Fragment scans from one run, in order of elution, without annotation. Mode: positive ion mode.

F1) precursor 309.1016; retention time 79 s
309.1016:866 291.1307:87 291.0951:100 279.1445:147 263.1005:47 249.1313:62 163.0961:41 150.0646:39 123.0788:236 122.0709:999

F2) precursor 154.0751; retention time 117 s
154.0747:286 151.0276:162 134.0592:134 133.0173:94 126.0912:71 125.0539:153 114.0434:888 105.0381:999 96.0326:69 59.0489:46

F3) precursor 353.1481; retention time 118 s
335.1233:257 321.1048:125 317.1099:116 303.0924:80 281.8663:63 237.0638:268 219.0536:999 209.0686:234 191.0589:383 131.9514:62

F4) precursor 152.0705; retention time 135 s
152.0706:999 134.0599:5 124.0753:25 124.0214:11 110.0598:40

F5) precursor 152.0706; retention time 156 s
152.0702:999 134.0596:6 124.0754:35 124.0209:6 110.0597:36

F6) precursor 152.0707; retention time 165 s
152.0704:999 141.0412:5 124.0750:10 124.0209:8 110.0598:30

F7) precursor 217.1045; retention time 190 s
217.1044:999 199.0747:31 189.1020:28 189.0546:37 175.1109:31 175.0756:28 171.1163:31 171.0805:29 157.0659:28 144.0810:50

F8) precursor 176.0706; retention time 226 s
176.0718:999 158.0604:8 148.0392:617 133.0642:20 133.0282:53 132.9188:9 130.0286:265 120.0803:8

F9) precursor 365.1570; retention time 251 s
365.1604:999 347.1668:842 347.1216:77 321.1220:84 319.1253:74 277.0957:92 265.1128:122 255.1023:44 251.0809:68 122.0712:112

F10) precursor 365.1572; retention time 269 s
365.1565:999 347.1634:144 347.1200:58 321.1221:95 319.1270:46 277.0939:107 251.0779:91 233.0684:84 207.0528:54 122.0705:58

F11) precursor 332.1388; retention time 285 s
307.1018:11 287.0805:449 229.1629:16 215.1281:12 203.0638:13 177.0673:999 135.0208:19 111.0207:15 99.0801:24 97.0046:28

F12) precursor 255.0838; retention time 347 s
255.0818:999 227.1061:102 227.0681:54 213.1275:53 191.1055:95 181.1008:80 181.0625:58 156.8070:48 156.0998:83 135.0794:91

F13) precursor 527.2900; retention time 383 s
527.2930:999 526.2908:211

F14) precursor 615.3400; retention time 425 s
615.3453:999 614.3424:108

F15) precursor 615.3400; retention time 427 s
615.3453:999 614.3428:166

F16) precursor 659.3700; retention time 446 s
659.3716:999 653.8365:9 607.4484:7 551.6968:6 542.0623:6 440.8602:6 392.7752:7 268.7956:7 262.2668:6 153.0078:8

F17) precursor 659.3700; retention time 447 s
659.3718:999 489.8085:7 298.8627:7

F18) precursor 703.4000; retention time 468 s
703.3975:999 276.8441:10 267.8318:10 200.1201:11 170.0481:11 113.9154:11

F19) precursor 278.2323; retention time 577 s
272.2299:541 260.1313:633 233.1317:696 232.1330:637 199.9716:538 194.2222:999 150.9897:540 149.0242:692 105.0694:680 67.0470:546

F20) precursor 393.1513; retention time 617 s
393.1536:999 277.0673:188 241.1210:30 229.1227:39 193.0492:493 156.8894:26 149.0227:214 145.1008:27 139.0731:28 55.9197:27

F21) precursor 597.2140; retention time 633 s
597.2155:523 498.5378:64 481.1295:999 391.1337:155 365.1204:650 363.1729:64 347.0717:66 299.3019:78 204.1659:65 116.1061:67

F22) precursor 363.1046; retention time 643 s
363.1028:999 357.1263:57 345.1665:60 323.8272:58 281.1489:90 263.9474:86 197.1310:59 197.0939:57 137.0955:58 134.1797:63

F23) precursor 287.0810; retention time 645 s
245.1516:284 241.1207:236 179.9695:250 177.0669:854 136.9515:339 125.9607:999 123.9438:285 107.9501:781 90.9465:329 85.1002:347

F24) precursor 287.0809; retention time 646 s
287.0849:999 241.1190:107 177.0665:376 136.9516:177 125.9605:503 123.9455:205 108.9570:182 107.9500:305 90.9467:177 85.1007:253

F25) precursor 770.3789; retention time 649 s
573.7585:60 389.2307:62 339.1062:66 295.0818:356 237.0743:126 201.2393:77 193.0491:999 149.0230:537 133.0849:68 89.0592:219

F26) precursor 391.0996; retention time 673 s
391.0983:700 372.1038:33 333.0945:156 331.9068:32 291.0454:96 253.1208:33 180.9318:33 149.0230:999 115.0558:36 52.9595:34

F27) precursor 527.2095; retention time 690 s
527.2078:657 441.1337:82 411.1251:999 343.1332:118 325.0532:181 323.1443:127 313.1256:692 255.0835:76 227.0519:314 193.0482:56

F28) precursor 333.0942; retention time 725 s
333.0968:999 313.7781:70 194.8189:56 171.1599:66 169.8696:55 167.0666:84 135.0800:83 134.8438:86 110.1194:63 85.0563:57

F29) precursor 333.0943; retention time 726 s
333.0952:999 315.1578:43 308.7563:42 269.1534:58 231.9908:44 207.0809:43 176.1785:38 167.0680:126 134.9685:45 75.8998:40

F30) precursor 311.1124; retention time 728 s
269.1337:785 221.1957:756 208.8777:740 185.0753:793 175.9164:709 159.0808:821 152.0201:999 135.1676:774 131.8241:782 115.9290:908

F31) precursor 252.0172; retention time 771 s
249.0106:84 248.9878:97 247.0116:463 230.9964:215 229.0013:999 200.1867:59 135.1382:59 113.9116:55 96.9784:51 85.0964:51

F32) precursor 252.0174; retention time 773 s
247.0126:439 232.1629:103 230.9975:149 229.0010:999 110.8669:97

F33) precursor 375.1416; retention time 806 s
375.1412:999 275.0519:106 248.8499:15 125.9686:16 91.8974:16 91.0087:17 89.9028:15 58.9336:18

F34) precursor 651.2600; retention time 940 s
598.4604:11 511.3599:11 348.6742:12 338.1257:681 337.1234:999 336.1203:706 309.0899:16 308.0861:24 122.0706:11 108.8760:10

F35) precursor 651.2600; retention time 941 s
616.4189:15 592.8602:13 341.8243:14 338.1261:696 337.1237:999 336.1204:714 200.2051:14 146.0721:13 124.0384:13 122.0710:14

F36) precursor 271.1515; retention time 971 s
271.1503:999 201.1261:50 162.9763:45 151.1962:46 98.0117:41 88.1107:41 78.9256:41 63.9253:41 58.0372:38

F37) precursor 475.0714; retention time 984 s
475.0704:128 447.3310:54 388.6874:57 383.0677:149 313.1978:999 255.1563:112 213.1089:90 194.9629:70 186.0371:73 105.0474:57

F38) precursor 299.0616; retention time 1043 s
285.0284:999 283.9675:226 246.0832:234 230.9050:241 183.9903:218 180.1544:227 171.8193:208 152.8410:264 79.9630:207 59.0853:200

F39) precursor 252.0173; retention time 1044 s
249.0101:115 247.0116:466 239.1586:72 230.9984:354 229.0012:999 210.7730:71 203.0527:67 200.8386:60 194.0516:71 123.0259:65

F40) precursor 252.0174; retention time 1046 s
247.0104:539 230.9978:393 229.0010:999 208.9456:266 141.8708:183 134.1038:219 102.9554:203 78.0010:265 73.0077:213 72.9821:190

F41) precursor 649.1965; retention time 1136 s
649.1960:192 487.3238:999 485.3062:82 429.2813:251 387.2336:82 371.2383:62 329.1922:59 271.1509:92 155.0676:102 139.0729:135

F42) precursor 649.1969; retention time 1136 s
649.1975:127 487.3232:999 485.3051:64 429.2822:181 387.2326:62 371.2384:54 271.1507:70 213.1087:84 155.0675:74 139.0727:129

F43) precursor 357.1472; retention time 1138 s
357.1477:999 269.1728:74 261.9839:42 185.0967:41 77.9233:50 68.0120:43 67.9197:51 61.9163:47 55.8977:48 50.0521:39

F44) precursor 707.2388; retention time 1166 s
707.2333:146 545.3651:999 543.3473:62 503.3190:77 487.3230:205 329.1921:81 271.1507:67 213.1093:112 155.0678:105 139.0729:153

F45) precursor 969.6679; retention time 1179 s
969.6691:999 832.0089:67 686.4464:75 597.7617:71 504.0587:69 463.3574:69 301.2417:70 136.1641:67 135.0352:70 108.1401:65

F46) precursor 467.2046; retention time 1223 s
467.2034:297 355.0791:837 311.0895:745 244.1216:23 242.9543:651 224.9431:34 198.9645:999 121.0519:23 89.0590:38 62.9812:38

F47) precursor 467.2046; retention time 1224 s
467.2032:246 355.0791:913 311.0897:703 242.9541:613 236.8127:26 224.9426:34 198.9644:999 170.2150:27 158.1662:25 62.9814:46

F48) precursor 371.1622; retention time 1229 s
371.1634:999 261.0182:37 255.0845:38 193.0478:90 173.1500:38 121.8724:46 91.0567:44 89.0590:71 83.8996:40 65.0200:35

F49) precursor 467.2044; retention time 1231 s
467.2057:336 355.0800:829 311.0901:766 242.9547:555 216.9743:47 199.2254:52 198.9647:999 130.9783:48 111.9368:46 61.9079:47

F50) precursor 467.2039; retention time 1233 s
467.2031:180 395.2434:51 355.0794:693 349.1458:45 311.0891:639 242.9541:541 224.9434:69 198.9643:999 105.0141:47 54.9850:45

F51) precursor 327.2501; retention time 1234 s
327.2500:999 323.9221:26 296.0098:19 241.2332:20 233.0350:41 185.9570:18 168.2115:19 153.0688:37 95.0146:30 86.9668:18

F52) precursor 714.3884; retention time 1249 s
613.2668:101 557.2056:160 369.1819:999 313.1193:501 283.1091:193 245.0932:103 227.0466:98 189.0309:96 181.0258:280 83.0487:151

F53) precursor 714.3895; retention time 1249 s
613.2672:99 557.2059:169 369.1821:999 313.1195:484 283.1092:182 245.0935:122 227.0464:95 189.0309:79 181.0259:283 83.0488:147

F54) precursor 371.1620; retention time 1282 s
371.1627:999 300.8223:29 252.8903:23 212.9308:24 112.9812:23 105.9864:23 89.0594:45 86.0822:23 61.0555:21 59.9595:23

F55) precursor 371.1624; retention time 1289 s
371.1629:999 345.8752:24 314.2650:28 290.8577:26 280.8204:28 223.8508:25 95.1125:26 89.0592:28 59.9715:27 59.0620:24

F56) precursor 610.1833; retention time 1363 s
418.9963:403 355.0698:774 344.9760:213 303.0194:436 299.0614:879 285.0096:854 268.9778:346 239.0947:800 167.0551:550 91.0571:999

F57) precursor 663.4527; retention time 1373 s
551.3282:56 495.2651:999 439.2026:765 383.1402:246 363.1729:16 327.0765:39 307.1096:21 57.0697:11

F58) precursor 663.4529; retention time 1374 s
551.3285:66 495.2654:999 439.2029:799 383.1404:281 363.1721:16 327.0773:43 307.1096:16 57.0697:15

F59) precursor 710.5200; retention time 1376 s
553.3342:278 552.3328:169 497.2723:999 496.2693:964 495.2657:246 441.2120:295 440.2069:323 439.2023:72 228.2038:115 227.2001:113

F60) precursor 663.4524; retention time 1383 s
551.3286:62 496.2679:96 495.2654:999 440.2063:74 439.2027:802 384.1436:17 383.1404:269 327.0773:50 307.1097:17 57.0697:16

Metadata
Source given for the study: environmental samples
Instrument: Q Exactive
Preparation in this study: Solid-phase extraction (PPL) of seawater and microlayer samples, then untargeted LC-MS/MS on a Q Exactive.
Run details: material: sea surface microlayer; setting: seaspray mesocosm; extract: solid-phase extraction (PPL)
Project: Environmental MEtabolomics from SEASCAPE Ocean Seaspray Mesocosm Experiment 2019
